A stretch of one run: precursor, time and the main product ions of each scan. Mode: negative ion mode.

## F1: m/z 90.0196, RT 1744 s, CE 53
84.065:0.97 85.115:1.00

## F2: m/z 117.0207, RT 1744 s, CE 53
90.952:0.21 99.927:1.00 110.962:0.24

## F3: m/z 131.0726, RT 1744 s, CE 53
57.229:0.78 62.374:0.78 63.236:0.81
64.454:0.81 69.231:0.75 70.842:0.81
81.571:0.77 82.666:0.77 91.479:0.83
131.072:1.00

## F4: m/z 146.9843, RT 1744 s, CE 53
61.988:1.00 76.964:0.03 91.974:0.03
132.932:0.03

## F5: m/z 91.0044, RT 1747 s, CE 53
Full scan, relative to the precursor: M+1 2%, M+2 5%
50.404:0.80 52.866:0.96 73.410:1.00
77.219:1.00 81.511:0.90

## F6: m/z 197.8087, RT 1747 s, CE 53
105.047:0.10 120.102:0.10 153.002:0.10
160.844:0.38 162.840:1.00 177.022:0.11
197.809:0.38

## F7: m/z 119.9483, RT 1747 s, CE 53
50.858:0.06 61.988:1.00 63.988:0.07
107.194:0.08 115.913:0.07

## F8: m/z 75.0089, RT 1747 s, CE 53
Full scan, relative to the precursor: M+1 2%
51.217:0.19 60.635:0.26 69.686:0.27
70.168:0.22 75.009:1.00

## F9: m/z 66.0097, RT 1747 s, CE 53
51.260:0.05 66.010:1.00

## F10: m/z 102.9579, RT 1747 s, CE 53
51.216:0.78 52.422:0.89 56.656:0.78
58.397:0.84 60.704:0.85 76.084:1.00
79.364:0.84

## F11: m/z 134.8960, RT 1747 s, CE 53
118.359:1.00

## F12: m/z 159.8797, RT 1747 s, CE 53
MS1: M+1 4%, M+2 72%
52.438:0.84 59.564:0.81 63.996:0.82
68.177:0.90 77.498:0.80 148.903:0.82
149.511:0.89 154.826:1.00

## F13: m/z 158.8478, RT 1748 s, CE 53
54.349:0.85 54.808:0.86 58.346:0.91
64.515:1.00 139.011:0.92

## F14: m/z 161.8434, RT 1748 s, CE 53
51.143:0.64 64.290:0.79 68.302:0.76
73.799:0.89 105.482:0.77 112.705:1.00
158.742:0.81

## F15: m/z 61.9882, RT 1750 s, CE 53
61.988:1.00

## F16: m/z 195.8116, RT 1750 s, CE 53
53.357:0.07 55.642:0.07 63.392:0.09
80.911:0.10 85.372:0.09 160.843:1.00
191.356:0.11 195.811:0.30

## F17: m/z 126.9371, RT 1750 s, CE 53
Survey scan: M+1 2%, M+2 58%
52.526:0.77 58.001:0.90 80.115:1.00

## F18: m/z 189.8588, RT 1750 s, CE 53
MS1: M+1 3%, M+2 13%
61.988:0.92 72.939:0.20 91.973:0.22
143.866:1.00 161.877:0.57

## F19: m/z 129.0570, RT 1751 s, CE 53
61.037:0.82 64.829:0.91 80.446:0.85
80.524:0.92 82.978:0.80 107.067:1.00
110.836:0.92 112.574:0.94

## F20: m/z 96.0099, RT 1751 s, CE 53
51.055:0.47 60.719:0.47 67.261:0.50
68.014:1.00

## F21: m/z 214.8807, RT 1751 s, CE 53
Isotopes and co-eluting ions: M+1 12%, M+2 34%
51.037:0.70 54.080:0.76 61.988:0.76
122.895:1.00 148.812:0.78 178.108:0.84
207.911:0.91

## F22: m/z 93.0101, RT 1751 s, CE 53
51.970:0.43 65.015:0.72 93.010:1.00

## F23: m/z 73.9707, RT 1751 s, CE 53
54.646:0.92 60.445:0.95 63.468:0.98
66.543:1.00 66.883:0.94

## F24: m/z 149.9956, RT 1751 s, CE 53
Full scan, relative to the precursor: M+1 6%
52.116:0.77 54.269:0.89 65.407:0.87
66.216:1.00 118.763:0.97

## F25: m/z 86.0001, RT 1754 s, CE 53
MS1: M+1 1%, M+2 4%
86.000:1.00

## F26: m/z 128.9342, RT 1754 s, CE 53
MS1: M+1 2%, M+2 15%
66.250:0.29 66.558:0.31 84.085:0.33
84.944:1.00 91.974:0.36

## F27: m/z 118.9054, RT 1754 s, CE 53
56.299:0.94 59.257:0.97 69.465:0.91
74.538:1.00 87.445:0.96

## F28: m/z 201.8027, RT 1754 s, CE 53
65.354:0.51 65.358:0.45 76.402:0.53
91.975:0.78 118.402:0.52 164.837:1.00
176.172:0.67

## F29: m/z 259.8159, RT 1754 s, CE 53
62.204:0.70 110.751:0.78 137.536:0.83
151.013:0.82 160.753:0.82 172.256:0.87
175.188:0.72 184.756:0.75 186.534:0.83
221.844:1.00

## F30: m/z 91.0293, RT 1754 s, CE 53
56.357:0.85 73.430:1.00 73.433:0.79

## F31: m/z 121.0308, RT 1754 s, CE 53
50.424:0.55 97.670:0.58 121.031:1.00

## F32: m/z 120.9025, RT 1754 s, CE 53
50.929:0.86 58.929:0.85 91.976:1.00

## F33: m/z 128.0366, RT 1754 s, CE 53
52.417:0.77 53.461:1.00 53.558:0.95
74.801:0.97 80.735:1.00 88.265:0.92

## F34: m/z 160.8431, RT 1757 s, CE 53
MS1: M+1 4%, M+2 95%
69.957:0.12 77.606:0.12 81.702:0.10
82.369:0.11 84.183:0.13 88.443:0.13
91.972:0.12 95.355:0.12 160.844:1.00

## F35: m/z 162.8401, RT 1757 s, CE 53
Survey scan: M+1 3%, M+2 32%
53.045:0.11 61.988:0.12 128.892:0.12
162.840:1.00

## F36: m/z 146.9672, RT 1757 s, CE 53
59.665:0.03 61.988:1.00 63.613:0.03
73.375:0.03 83.308:0.03 100.033:0.03
119.247:0.03

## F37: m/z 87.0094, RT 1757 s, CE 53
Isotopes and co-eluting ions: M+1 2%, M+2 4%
50.088:0.55 52.156:0.62 87.009:1.00

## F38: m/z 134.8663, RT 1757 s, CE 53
53.136:0.19 62.449:0.16 68.346:0.17
74.989:0.15 110.623:0.17 112.303:0.17
134.867:1.00

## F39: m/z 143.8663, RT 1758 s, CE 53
51.097:0.69 53.275:0.79 64.764:0.75
71.825:0.69 75.092:0.73 96.402:0.76
117.980:1.00

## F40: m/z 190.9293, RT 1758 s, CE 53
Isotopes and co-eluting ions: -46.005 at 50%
51.150:0.70 51.777:0.67 52.410:0.83
57.987:0.92 59.647:0.91 63.655:0.67
68.459:0.78 81.947:0.74 121.306:0.78
142.511:1.00

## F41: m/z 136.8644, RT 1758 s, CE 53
119.126:0.61 121.089:0.71 125.847:0.69
136.864:1.00

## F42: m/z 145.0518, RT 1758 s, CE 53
50.359:0.68 53.202:0.65 68.492:0.72
80.329:0.70 95.017:0.79 103.951:1.00

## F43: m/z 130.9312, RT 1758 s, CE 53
60.178:0.92 67.896:1.00 70.801:0.91
90.116:0.92

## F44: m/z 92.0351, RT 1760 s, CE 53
55.744:0.10 57.091:0.09 62.218:0.10
65.049:0.12 67.866:0.10 77.650:0.11
82.941:0.11 92.035:1.00

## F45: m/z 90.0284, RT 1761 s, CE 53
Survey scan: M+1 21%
50.444:0.16 58.046:0.17 58.768:0.15
60.094:0.16 66.386:0.16 83.052:0.17
90.028:1.00

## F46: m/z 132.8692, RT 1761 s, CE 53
60.678:0.19 91.974:0.23 132.869:1.00

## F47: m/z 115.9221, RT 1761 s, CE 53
62.425:0.66 64.088:0.63 82.311:0.70
87.058:0.69 104.963:1.00

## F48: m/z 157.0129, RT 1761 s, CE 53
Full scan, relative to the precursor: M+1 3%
56.077:0.41 83.944:0.47 89.025:1.00
91.977:0.52

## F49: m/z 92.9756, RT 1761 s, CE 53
65.015:0.74 79.994:1.00

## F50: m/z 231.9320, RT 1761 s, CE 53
61.938:0.80 67.742:0.86 107.655:0.95
117.401:0.93 145.867:1.00 161.354:0.91

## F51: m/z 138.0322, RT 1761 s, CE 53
59.780:0.79 80.581:0.85 97.816:0.98
100.515:1.00 117.496:0.98

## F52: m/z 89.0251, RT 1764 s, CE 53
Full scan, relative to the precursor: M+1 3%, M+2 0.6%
54.040:0.01 58.897:0.01 66.073:0.01
71.014:0.03 84.009:0.01 87.010:0.02
89.025:1.00

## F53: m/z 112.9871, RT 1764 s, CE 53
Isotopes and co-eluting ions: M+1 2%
50.663:0.03 51.210:0.03 53.490:0.04
67.700:0.04 67.916:0.03 68.996:1.00
71.547:0.04 82.265:0.04

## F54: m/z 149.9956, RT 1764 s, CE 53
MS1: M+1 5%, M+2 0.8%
59.669:0.48 63.152:0.44 75.238:0.47
85.392:0.50 106.006:1.00

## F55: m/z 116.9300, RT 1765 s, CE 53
73.030:0.22 82.937:0.13 99.927:1.00
116.930:0.96

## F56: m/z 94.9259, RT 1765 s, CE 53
73.752:0.96 84.770:0.93 94.926:1.00

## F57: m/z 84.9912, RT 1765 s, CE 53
50.040:0.60 55.095:0.64 64.200:0.69
74.537:0.71 75.097:0.77 84.991:1.00

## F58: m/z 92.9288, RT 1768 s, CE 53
88.108:0.57 92.929:1.00

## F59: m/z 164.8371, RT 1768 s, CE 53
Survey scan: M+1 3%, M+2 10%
67.965:0.46 101.571:0.54 164.837:1.00

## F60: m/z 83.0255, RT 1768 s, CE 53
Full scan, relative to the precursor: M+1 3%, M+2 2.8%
58.195:0.24 62.077:0.21 63.136:0.25
66.046:0.25 66.775:0.26 67.560:0.23
70.743:0.25 78.576:0.29 83.026:1.00

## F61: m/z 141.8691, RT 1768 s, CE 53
51.375:0.65 56.750:0.63 58.417:0.67
58.860:0.69 59.108:0.60 66.641:0.66
85.581:0.88 88.903:0.73 95.651:1.00
101.322:0.83

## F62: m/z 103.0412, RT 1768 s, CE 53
59.742:0.86 67.335:0.91 76.693:0.89
85.082:0.90 96.533:0.91 99.182:0.91
99.337:1.00

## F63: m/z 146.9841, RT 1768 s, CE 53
55.287:0.03 61.988:1.00

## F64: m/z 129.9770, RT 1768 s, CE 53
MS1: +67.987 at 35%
53.306:0.68 57.172:0.60 59.390:0.63
61.122:0.64 64.158:0.63 69.477:0.65
81.753:0.75 87.421:0.80 91.976:1.00
103.400:0.80

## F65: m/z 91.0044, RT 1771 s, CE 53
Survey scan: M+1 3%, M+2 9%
52.991:1.00 61.083:0.83 62.975:0.90
78.052:0.93

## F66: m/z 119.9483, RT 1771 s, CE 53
61.988:1.00 64.748:0.05 82.969:0.07
95.411:0.06 101.613:0.07

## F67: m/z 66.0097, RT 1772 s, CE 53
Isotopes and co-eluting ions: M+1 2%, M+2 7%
57.223:0.04 57.296:0.04 66.010:1.00

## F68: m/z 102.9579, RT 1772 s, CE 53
50.081:0.78 65.605:0.97 76.863:0.93
87.679:1.00

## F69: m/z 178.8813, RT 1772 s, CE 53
57.975:1.00 60.441:0.62 60.830:0.70
73.962:0.79 79.597:0.72 81.246:0.74
129.307:0.72

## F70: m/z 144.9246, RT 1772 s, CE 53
50.593:0.90 57.788:1.00

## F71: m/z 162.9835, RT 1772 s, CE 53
69.018:0.85 98.072:1.00 101.061:0.84
101.947:0.76 152.861:0.91

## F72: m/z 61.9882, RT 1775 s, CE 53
61.988:1.00

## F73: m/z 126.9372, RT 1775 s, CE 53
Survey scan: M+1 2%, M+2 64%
51.258:0.60 53.377:0.53 61.318:0.60
66.986:0.53 69.196:0.56 82.947:1.00
90.072:0.62 115.738:0.68

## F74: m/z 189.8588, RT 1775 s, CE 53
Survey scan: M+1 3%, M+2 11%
57.022:0.28 61.988:1.00 94.067:0.41
107.115:0.34 143.867:0.96 161.877:0.79

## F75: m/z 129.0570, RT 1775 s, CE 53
50.508:0.69 54.792:0.80 62.021:0.74
63.469:0.81 67.610:0.70 68.904:0.73
98.820:0.84 100.071:0.73 104.650:0.87
106.308:1.00

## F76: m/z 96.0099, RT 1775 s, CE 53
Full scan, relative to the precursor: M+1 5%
50.003:0.54 52.071:0.44 53.765:0.42
62.141:0.56 68.014:1.00

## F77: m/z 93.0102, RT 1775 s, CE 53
65.014:0.68 71.433:0.40 93.010:1.00

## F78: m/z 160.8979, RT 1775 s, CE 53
56.053:0.86 86.025:0.95 120.898:1.00
124.061:0.95

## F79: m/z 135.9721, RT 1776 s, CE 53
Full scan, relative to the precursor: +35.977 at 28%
52.800:0.72 56.365:0.90 63.124:0.95
63.276:0.82 71.061:1.00 74.495:0.89
82.597:0.86 122.632:0.80

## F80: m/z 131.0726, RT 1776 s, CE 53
61.023:0.84 75.951:0.77 79.624:0.74
87.212:1.00 91.704:0.78

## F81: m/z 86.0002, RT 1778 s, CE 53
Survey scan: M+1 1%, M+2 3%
53.316:0.19 60.087:0.19 86.000:1.00

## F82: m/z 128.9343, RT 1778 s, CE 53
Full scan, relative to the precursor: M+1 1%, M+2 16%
54.746:0.44 55.407:0.39 76.356:0.39
84.944:1.00

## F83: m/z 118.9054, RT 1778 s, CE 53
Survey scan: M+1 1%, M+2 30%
57.363:0.54 85.326:0.55 87.905:0.65
91.975:1.00 104.226:0.59

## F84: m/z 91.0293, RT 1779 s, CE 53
52.930:1.00 79.973:0.97 85.189:0.92

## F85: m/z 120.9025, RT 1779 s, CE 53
76.827:0.80 77.849:0.79 97.228:1.00

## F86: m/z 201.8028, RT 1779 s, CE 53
58.746:0.79 60.385:0.86 69.905:0.89
70.474:0.74 80.376:0.76 80.557:0.87
88.476:0.88 186.036:1.00

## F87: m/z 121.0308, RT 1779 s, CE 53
52.212:0.77 93.041:0.87 97.820:0.92
112.908:1.00 113.287:0.92

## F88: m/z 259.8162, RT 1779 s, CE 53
55.711:0.99 63.858:0.77 77.313:0.81
78.926:0.98 128.083:0.86 137.166:0.84
153.726:0.89 244.505:1.00

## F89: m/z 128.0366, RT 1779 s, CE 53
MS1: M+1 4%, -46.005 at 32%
50.062:0.83 62.973:0.92 67.398:1.00
69.051:0.94 79.296:0.98

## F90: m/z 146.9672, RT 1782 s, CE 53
61.988:1.00 62.517:0.03 64.692:0.03
108.747:0.04 111.091:0.04 116.832:0.03
122.121:0.04

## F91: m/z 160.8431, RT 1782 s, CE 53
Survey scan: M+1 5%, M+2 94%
51.154:0.12 51.357:0.13 51.590:0.12
84.118:0.12 89.391:0.15 125.364:0.15
130.292:0.13 160.843:1.00

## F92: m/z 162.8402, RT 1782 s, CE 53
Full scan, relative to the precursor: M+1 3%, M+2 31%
56.363:0.12 60.674:0.11 65.984:0.11
67.537:0.11 71.726:0.12 113.130:0.12
162.841:1.00

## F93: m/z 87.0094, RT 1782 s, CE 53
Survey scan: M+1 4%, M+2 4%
50.256:0.87 50.632:0.89 60.913:0.92
68.454:0.89 72.724:1.00

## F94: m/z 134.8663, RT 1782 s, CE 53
86.956:0.15 99.927:0.25 134.867:1.00

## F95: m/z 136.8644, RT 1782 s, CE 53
80.668:0.42 86.340:0.39 136.864:1.00

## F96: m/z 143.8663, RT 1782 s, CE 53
54.428:0.69 56.938:0.73 60.322:0.79
64.264:0.99 81.512:1.00 83.186:0.85
88.768:0.76 98.992:0.88 107.337:0.93

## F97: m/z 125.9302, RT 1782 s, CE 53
125.929:1.00

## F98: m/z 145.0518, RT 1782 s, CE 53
54.409:0.79 55.976:0.82 58.009:0.96
70.577:0.87 71.193:0.96 88.442:0.97
121.450:1.00 122.576:1.00

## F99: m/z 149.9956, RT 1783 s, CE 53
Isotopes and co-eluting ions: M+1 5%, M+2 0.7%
51.042:0.67 54.780:0.79 59.757:0.71
73.774:0.73 83.828:0.77 92.624:0.79
102.808:1.00

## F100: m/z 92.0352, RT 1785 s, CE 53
53.183:0.14 69.466:0.15 92.035:1.00

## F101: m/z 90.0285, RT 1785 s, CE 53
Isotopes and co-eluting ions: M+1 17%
86.760:0.24 90.029:1.00

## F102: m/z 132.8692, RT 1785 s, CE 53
68.965:0.23 88.105:0.36 91.974:0.38
95.018:0.23 132.869:1.00

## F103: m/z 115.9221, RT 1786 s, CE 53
50.699:0.81 71.852:0.88 115.921:1.00

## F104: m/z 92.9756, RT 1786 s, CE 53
59.984:0.51 65.014:1.00

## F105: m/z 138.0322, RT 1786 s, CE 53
58.650:1.00 91.975:0.97

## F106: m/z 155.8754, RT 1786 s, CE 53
50.731:0.30 56.026:0.36 57.976:1.00
76.318:0.39 121.942:0.33

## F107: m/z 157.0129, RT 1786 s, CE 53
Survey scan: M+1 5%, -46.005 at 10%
57.599:0.77 70.630:0.87 71.652:0.85
82.352:0.87 140.299:1.00 140.778:0.85

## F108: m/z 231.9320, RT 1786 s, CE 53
89.995:0.82 91.973:1.00 126.024:0.90
138.988:0.89

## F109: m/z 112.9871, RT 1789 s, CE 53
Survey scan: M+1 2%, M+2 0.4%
57.580:0.05 68.996:1.00 99.701:0.05
112.988:0.06

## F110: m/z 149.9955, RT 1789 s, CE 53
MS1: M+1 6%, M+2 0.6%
50.993:0.32 73.000:0.38 77.020:0.37
80.957:0.41 106.006:0.78 149.996:1.00

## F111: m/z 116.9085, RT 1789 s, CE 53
50.305:0.11 50.525:0.13 52.390:0.10
52.881:0.11 53.314:0.11 53.389:0.10
54.260:0.10 99.927:1.00

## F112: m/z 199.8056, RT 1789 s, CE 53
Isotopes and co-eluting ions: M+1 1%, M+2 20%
141.932:0.23 162.840:1.00 164.837:0.83
199.806:0.82

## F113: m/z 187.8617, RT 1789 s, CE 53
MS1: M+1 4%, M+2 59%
58.702:0.25 61.988:1.00 65.480:0.32
70.494:0.29 141.870:0.70 159.880:0.46

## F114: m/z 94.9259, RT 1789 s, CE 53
54.362:0.82 58.606:0.93 65.761:0.81
80.009:0.85 86.922:1.00

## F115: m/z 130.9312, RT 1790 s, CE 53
50.295:0.69 55.774:0.83 91.974:0.94
95.698:0.94 108.167:1.00

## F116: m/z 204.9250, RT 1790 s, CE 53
54.840:0.66 57.054:0.72 59.670:0.79
67.681:0.78 71.234:0.77 71.380:0.72
96.605:0.85 103.918:0.83 112.163:0.76
187.675:1.00

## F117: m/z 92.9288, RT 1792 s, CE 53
53.067:0.68 65.015:0.75 69.087:0.55
92.929:1.00

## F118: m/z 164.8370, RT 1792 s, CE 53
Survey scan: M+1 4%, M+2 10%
116.293:0.77 118.325:0.86 164.838:1.00

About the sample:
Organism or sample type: Rattus norvegicus
Mass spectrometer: Thermo Q Exactive Orbitrap
Study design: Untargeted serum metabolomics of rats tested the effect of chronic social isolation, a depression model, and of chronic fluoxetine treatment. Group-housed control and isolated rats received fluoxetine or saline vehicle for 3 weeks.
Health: control (group housed)
Material: serum
Time: 3 weeks treatment
Treatment: vehicle (saline)
Sample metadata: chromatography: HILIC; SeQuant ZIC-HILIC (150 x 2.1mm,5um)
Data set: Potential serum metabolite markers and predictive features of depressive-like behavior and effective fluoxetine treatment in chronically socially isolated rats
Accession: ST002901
